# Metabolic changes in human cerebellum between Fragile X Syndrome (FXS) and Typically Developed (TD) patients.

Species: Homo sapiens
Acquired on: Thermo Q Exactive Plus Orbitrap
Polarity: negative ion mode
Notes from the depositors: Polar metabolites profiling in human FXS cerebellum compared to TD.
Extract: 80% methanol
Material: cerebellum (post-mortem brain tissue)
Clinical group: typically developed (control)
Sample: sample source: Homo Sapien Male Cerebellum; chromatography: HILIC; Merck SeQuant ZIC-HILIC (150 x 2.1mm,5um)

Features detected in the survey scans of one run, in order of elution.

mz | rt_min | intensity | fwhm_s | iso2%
78.958 | 9.47 | 1.4e5 | 6 | -
260.999 | 9.47 | 1.2e5 | 11 | 12
171.040 | 9.47 | 7.3e4 | 12 | -
116.932 | 9.47 | 3.8e4 | 28 | -
138.940 | 9.47 | 2.6e4 | 29 | -
189.051 | 9.47 | 2.6e4 | 12 | -
200.173 | 9.47 | 2.6e4 | 36 | -
250.947 | 9.49 | 2.2e5 | 12 | 43
120.011 | 9.49 | 4.6e4 | 13 | -
275.125 | 9.49 | 3.7e4 | 9 | -
202.119 | 9.49 | 3.4e4 | 10 | -
276.973 | 9.49 | 2.6e4 | 10 | -
262.819 | 9.49 | 2.4e4 | 12 | -
146.045 | 9.52 | 1.6e5 | 35 | -
132.056 | 9.52 | 1.5e5 | 16 | -
229.083 | 9.52 | 7.4e4 | 11 | -
133.051 | 9.52 | 3.7e4 | 6 | -
435.956 | 9.52 | 2.5e4 | 9 | -
107.024 | 9.52 | 2.4e4 | 6 | -
328.017 | 9.52 | 2.4e4 | 38 | -
147.067 | 9.52 | 2.2e4 | 6 | -
118.926 | 9.54 | 1.5e5 | 110 | -
161.993 | 9.54 | 8.6e4 | 10 | -
192.911 | 9.54 | 7.8e4 | 41 | -
213.942 | 9.54 | 6.4e4 | 9 | -
257.922 | 9.54 | 4.5e4 | 5 | -
96.976 | 9.54 | 3.7e4 | 47 | -
97.039 | 9.54 | 3.3e4 | 41 | -
97.028 | 9.54 | 3.2e4 | 9 | -
232.130 | 9.54 | 3.2e4 | 10 | -
261.029 | 9.54 | 3.0e4 | 12 | -
279.930 | 9.54 | 2.9e4 | 10 | -
125.035 | 9.54 | 2.5e4 | 15 | -
122.032 | 9.54 | 2.5e4 | 50 | -
402.018 | 9.54 | 2.4e4 | 9 | -
198.078 | 9.54 | 2.3e4 | 9 | -
303.013 | 9.55 | 6.2e4 | 8 | -
351.100 | 9.55 | 3.2e4 | 9 | -
239.937 | 9.57 | 1.3e5 | 11 | -
281.031 | 9.57 | 8.8e4 | 7 | -
201.986 | 9.57 | 6.0e4 | 12 | -
217.960 | 9.57 | 3.6e4 | 10 | -
223.994 | 9.57 | 3.6e4 | 7 | -
215.937 | 9.57 | 3.2e4 | 7 | -
155.070 | 9.57 | 3.0e4 | 44 | -
177.967 | 9.57 | 2.7e4 | 9 | -
272.884 | 9.62 | 4.9e4 | 37 | -
259.971 | 9.62 | 5.6e4 | 8 | -
115.039 | 9.64 | 1.7e5 | 15 | -
116.923 | 9.64 | 4.0e4 | 26 | -
229.012 | 9.64 | 3.9e4 | 19 | -
158.943 | 9.64 | 3.7e4 | 9 | -
237.989 | 9.65 | 1.0e5 | 9 | -
242.052 | 9.65 | 7.0e4 | 7 | -
245.114 | 9.65 | 4.7e4 | 7 | -
145.051 | 9.67 | 2.0e5 | 9 | -
132.056 | 9.67 | 1.8e5 | 7 | -
148.051 | 9.67 | 1.0e5 | 6 | -
131.035 | 9.67 | 1.0e5 | 9 | -
91.029 | 9.67 | 9.8e4 | 6 | -
120.056 | 9.67 | 9.3e4 | 7 | -
136.051 | 9.67 | 9.3e4 | 6 | -
157.051 | 9.67 | 9.2e4 | 6 | -
163.062 | 9.67 | 8.8e4 | 6 | -
133.051 | 9.67 | 7.6e4 | 6 | -
233.078 | 9.67 | 7.5e4 | 22 | -
162.066 | 9.67 | 6.9e4 | 6 | -
130.040 | 9.67 | 6.9e4 | 6 | -
186.078 | 9.67 | 6.5e4 | 6 | -
150.066 | 9.67 | 6.4e4 | 6 | -
172.062 | 9.67 | 5.8e4 | 6 | -
103.002 | 9.67 | 5.8e4 | 12 | -
318.988 | 9.67 | 5.5e4 | 6 | -
124.051 | 9.67 | 5.1e4 | 7 | -
105.045 | 9.67 | 4.9e4 | 6 | -
137.035 | 9.67 | 4.8e4 | 9 | -
187.062 | 9.67 | 3.6e4 | 7 | -
136.961 | 9.67 | 3.3e4 | 9 | -
296.966 | 9.67 | 3.1e4 | 20 | -
357.948 | 9.67 | 3.1e4 | 6 | -
228.089 | 9.67 | 3.1e4 | 5 | -
172.105 | 9.67 | 2.7e4 | 51 | -
228.944 | 9.67 | 2.7e4 | 7 | -
290.945 | 9.67 | 2.7e4 | 7 | -
294.832 | 9.67 | 3.9e4 | 6 | -
453.019 | 9.67 | 2.4e4 | 10 | -
122.035 | 9.69 | 7.0e4 | 6 | -
92.024 | 9.69 | 5.8e4 | 7 | -
193.035 | 9.69 | 4.5e4 | 19 | -
328.938 | 9.69 | 3.1e4 | 4 | -
111.008 | 9.69 | 2.8e4 | 13 | -
113.034 | 9.69 | 2.8e4 | 9 | -
110.024 | 9.69 | 2.7e4 | 28 | -
430.990 | 9.69 | 2.8e4 | 8 | -
220.900 | 9.69 | 2.3e4 | 9 | -
134.016 | 9.71 | 2.1e5 | 4 | -
297.820 | 9.71 | 9.8e4 | 7 | -
201.051 | 9.71 | 8.6e4 | 12 | -
332.953 | 9.71 | 6.9e4 | 17 | -
317.039 | 9.71 | 6.0e4 | 7 | -
275.872 | 9.71 | 3.7e4 | 13 | -
180.899 | 9.71 | 2.7e4 | 10 | -
448.816 | 9.71 | 2.6e4 | 23 | -
354.935 | 9.71 | 2.5e4 | 19 | -
116.034 | 9.71 | 2.4e4 | 9 | -
231.135 | 9.71 | 2.4e4 | 10 | -
358.948 | 9.72 | 1.1e5 | 13 | -
294.825 | 9.72 | 2.9e4 | 6 | -
378.907 | 9.72 | 2.8e4 | 13 | -
219.062 | 9.74 | 2.0e5 | 13 | -
191.019 | 9.74 | 1.3e5 | 20 | -
412.883 | 9.74 | 9.1e4 | 25 | -
158.924 | 9.74 | 6.1e4 | 12 | -
130.050 | 9.74 | 6.0e4 | 19 | -
446.821 | 9.74 | 4.5e4 | 26 | -
105.988 | 9.74 | 3.6e4 | 44 | -
111.044 | 9.74 | 3.5e4 | 17 | -
431.036 | 9.74 | 3.3e4 | 9 | -
344.050 | 9.74 | 3.3e4 | 9 | -
94.029 | 9.74 | 2.8e4 | 35 | -
143.034 | 9.74 | 2.6e4 | 10 | -
418.974 | 9.74 | 2.6e4 | 13 | -
294.872 | 9.74 | 2.5e4 | 6 | -
390.901 | 9.74 | 2.5e4 | 12 | -
334.880 | 9.74 | 3.6e4 | 14 | -
428.857 | 9.74 | 3.1e4 | 25 | -
179.884 | 9.76 | 2.1e5 | 14 | -
254.913 | 9.76 | 2.0e5 | 12 | -
174.946 | 9.76 | 1.8e5 | 14 | -
423.162 | 9.76 | 1.4e5 | 12 | -
207.014 | 9.76 | 1.3e5 | 16 | -
170.996 | 9.76 | 1.2e5 | 16 | -
246.073 | 9.76 | 1.1e5 | 12 | -
357.000 | 9.76 | 8.1e4 | 10 | -
139.006 | 9.76 | 6.7e4 | 14 | -
234.976 | 9.76 | 6.3e4 | 16 | -
330.880 | 9.76 | 5.0e4 | 26 | -
180.882 | 9.76 | 4.9e4 | 14 | -
331.044 | 9.76 | 4.7e4 | 9 | -
288.132 | 9.76 | 4.6e4 | 10 | -
110.975 | 9.76 | 4.6e4 | 13 | -
500.093 | 9.76 | 4.1e4 | 13 | -
228.062 | 9.76 | 3.6e4 | 10 | -
263.039 | 9.76 | 2.7e4 | 16 | -
346.126 | 9.76 | 2.4e4 | 10 | -
322.826 | 9.76 | 2.2e4 | 19 | -
439.086 | 9.77 | 3.6e4 | 17 | -
404.913 | 9.77 | 2.6e4 | 12 | -
396.992 | 9.77 | 2.3e4 | 13 | -
101.060 | 9.79 | 1.6e5 | 63 | -
409.146 | 9.79 | 1.2e5 | 12 | -
437.177 | 9.79 | 9.9e4 | 12 | -
494.001 | 9.79 | 9.7e4 | 12 | -
418.005 | 9.79 | 5.0e4 | 15 | -
236.903 | 9.79 | 5.0e4 | 12 | -
232.990 | 9.79 | 4.9e4 | 13 | -
132.963 | 9.79 | 4.5e4 | 6 | -
209.030 | 9.79 | 3.2e4 | 17 | -
591.978 | 9.79 | 3.2e4 | 13 | -
242.960 | 9.79 | 2.8e4 | 12 | -
505.248 | 9.79 | 2.5e4 | 12 | -
225.061 | 9.79 | 1.5e5 | 10 | -
319.037 | 9.79 | 5.3e4 | 10 | -
395.130 | 9.79 | 4.1e4 | 13 | -
438.957 | 9.79 | 3.1e4 | 7 | -
299.015 | 9.81 | 1.8e5 | 15 | -
221.060 | 9.81 | 1.7e5 | 11 | -
120.065 | 9.81 | 1.6e5 | 120 | -
231.098 | 9.81 | 1.6e5 | 10 | -
359.120 | 9.81 | 1.6e5 | 10 | -
133.008 | 9.81 | 1.4e5 | 6 | -
71.012 | 9.81 | 1.1e5 | 12 | -
201.037 | 9.81 | 9.1e4 | 17 | -
98.973 | 9.81 | 6.9e4 | 16 | -
203.064 | 9.81 | 6.1e4 | 58 | -
280.979 | 9.81 | 5.4e4 | 12 | -
125.023 | 9.81 | 5.1e4 | 14 | -
97.028 | 9.81 | 5.0e4 | 16 | -
96.972 | 9.81 | 4.5e4 | 10 | -
182.996 | 9.81 | 4.5e4 | 13 | -
72.992 | 9.81 | 4.3e4 | 12 | -
314.989 | 9.81 | 3.7e4 | 16 | -
126.030 | 9.81 | 3.6e4 | 13 | -
424.165 | 9.81 | 3.4e4 | 12 | -
380.133 | 9.81 | 3.3e4 | 9 | -
334.948 | 9.81 | 3.1e4 | 14 | -
374.957 | 9.81 | 3.0e4 | 13 | -
96.976 | 9.81 | 2.4e4 | 10 | -
549.921 | 9.81 | 2.4e4 | 14 | -
597.101 | 9.81 | 2.4e4 | 12 | -
298.046 | 9.81 | 2.0e5 | 13 | -
260.125 | 9.81 | 5.1e4 | 10 | -
440.957 | 9.81 | 4.3e4 | 9 | -
437.958 | 9.81 | 2.5e4 | 9 | -
84.008 | 9.83 | 1.8e5 | 47 | -
87.044 | 9.83 | 1.5e5 | 233 | -
123.044 | 9.83 | 1.2e5 | 49 | -
265.148 | 9.83 | 1.1e5 | 16 | -
276.987 | 9.83 | 1.0e5 | 13 | -
377.990 | 9.83 | 9.1e4 | 8 | -
